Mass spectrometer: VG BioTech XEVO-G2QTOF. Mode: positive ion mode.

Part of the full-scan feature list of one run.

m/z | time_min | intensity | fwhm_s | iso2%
186.957 | 0.68 | 6.4e2 | 2 | -
152.036 | 0.71 | 7.6e2 | 1 | -
146.166 | 0.71 | 2.9e3 | 3 | -
153.033 | 0.72 | 6.6e2 | 2 | -
239.968 | 0.72 | 1.1e3 | 4 | -
143.997 | 0.72 | 7.7e2 | 4 | -
216.952 | 0.72 | 1.4e3 | 3 | -
382.930 | 0.72 | 6.6e2 | 1 | -
201.975 | 0.73 | 1.5e3 | 3 | -
114.988 | 0.73 | 1.3e3 | 3 | -
128.020 | 0.73 | 5.7e3 | 4 | -
200.974 | 0.73 | 4.7e3 | 4 | -
224.992 | 0.73 | 2.0e3 | 3 | -
225.988 | 0.73 | 1.9e3 | 4 | -
152.037 | 0.73 | 1.1e3 | 4 | -
151.036 | 0.73 | 4.3e3 | 4 | -
130.017 | 0.73 | 1.1e3 | 4 | -
242.001 | 0.73 | 9.8e2 | 3 | -
426.901 | 0.73 | 7.7e2 | 2 | -
110.009 | 0.73 | 1.6e4 | 4 | -
125.987 | 0.73 | 2.9e3 | 4 | -
111.010 | 0.73 | 2.8e3 | 4 | -
223.990 | 0.74 | 5.4e3 | 3 | -
202.972 | 0.74 | 1.6e3 | 3 | -
200.939 | 0.74 | 7.5e2 | 2 | -
112.007 | 0.74 | 2.7e3 | 4 | -
132.998 | 0.74 | 1.3e3 | 4 | -
214.919 | 0.74 | 1.1e3 | 2 | -
183.964 | 0.74 | 8.3e2 | 2 | -
268.949 | 0.74 | 6.6e2 | 4 | -
312.923 | 0.74 | 9.4e2 | 3 | -
184.962 | 0.74 | 7.9e2 | 3 | -
198.941 | 0.74 | 3.2e3 | 4 | -
182.964 | 0.74 | 2.5e3 | 3 | -
156.015 | 0.74 | 7.4e2 | 4 | -
129.021 | 0.74 | 1.3e3 | 4 | -
153.034 | 0.74 | 6.6e2 | 3 | -
114.103 | 0.75 | 3.7e3 | 3 | -
131.130 | 0.75 | 5.7e3 | 7 | -
183.966 | 0.75 | 6.6e2 | 1 | -
242.002 | 0.75 | 6.4e2 | 1 | -
133.098 | 0.76 | 8.4e2 | 2 | -
182.961 | 0.77 | 1.0e3 | 1 | -
116.071 | 0.77 | 2.0e3 | 2 | -
201.074 | 0.77 | 7.0e2 | 1 | -
115.087 | 0.77 | 7.7e2 | 1 | -
236.906 | 0.78 | 8.3e2 | 2 | 52
320.868 | 0.78 | 4.1e3 | 2 | -
322.867 | 0.78 | 1.7e3 | 2 | -
406.947 | 0.78 | 7.1e2 | 1 | -
336.844 | 0.78 | 1.4e3 | 2 | -
406.954 | 0.78 | 7.0e2 | 1 | -
488.791 | 0.79 | 1.3e3 | 2 | -
321.869 | 0.79 | 8.5e2 | 2 | -
404.826 | 0.79 | 8.0e2 | 1 | -
628.811 | 0.79 | 6.5e2 | 0 | -
209.010 | 0.80 | 2.0e3 | 3 | -
223.027 | 0.80 | 6.6e2 | 2 | -
626.691 | 0.80 | 1.1e3 | 1 | -
292.973 | 0.80 | 7.6e2 | 1 | -
376.935 | 0.80 | 1.2e3 | 1 | -
460.770 | 0.81 | 3.2e3 | 3 | -
626.697 | 0.81 | 1.3e3 | 2 | -
546.730 | 0.81 | 1.2e3 | 2 | -
712.657 | 0.81 | 1.0e3 | 1 | -
628.821 | 0.81 | 8.4e2 | 2 | -
880.584 | 0.81 | 7.5e2 | 1 | -
1132.457 | 0.81 | 6.7e2 | 1 | -
544.732 | 0.81 | 4.3e3 | 2 | -
710.659 | 0.81 | 1.5e3 | 2 | -
962.543 | 0.81 | 7.9e2 | 2 | -
796.615 | 0.81 | 7.8e2 | 1 | -
1048.505 | 0.81 | 7.0e2 | 2 | -
206.887 | 0.81 | 2.0e4 | 3 | -
964.546 | 0.81 | 1.0e3 | 2 | -
794.616 | 0.81 | 8.9e2 | 2 | -
878.581 | 0.81 | 8.2e2 | 1 | -
462.769 | 0.81 | 6.7e2 | 3 | -
880.570 | 0.82 | 6.6e2 | 1 | -
290.849 | 0.82 | 2.0e4 | 3 | 35
542.733 | 0.82 | 8.1e3 | 2 | -
458.772 | 0.82 | 7.2e3 | 2 | -
208.886 | 0.82 | 5.0e3 | 3 | -
374.811 | 0.82 | 1.2e3 | 2 | -
122.925 | 0.82 | 1.1e4 | 3 | 16
628.690 | 0.82 | 9.2e2 | 2 | -
672.838 | 0.82 | 7.2e2 | 1 | -
380.767 | 0.83 | 1.4e3 | 1 | -
586.879 | 0.83 | 1.4e3 | 1 | 50
189.161 | 0.83 | 1.3e3 | 3 | -
214.846 | 0.83 | 8.1e2 | 1 | -
294.845 | 0.83 | 7.8e2 | 2 | -
670.840 | 0.83 | 1.1e3 | 2 | -
420.951 | 0.83 | 1.1e3 | 1 | -
634.656 | 0.83 | 7.8e2 | 1 | -
716.613 | 0.83 | 6.7e2 | 1 | -
632.652 | 0.83 | 6.6e2 | 1 | -
418.955 | 0.83 | 4.0e3 | 1 | -
420.955 | 0.83 | 1.2e3 | 1 | -
632.660 | 0.83 | 1.2e3 | 1 | -
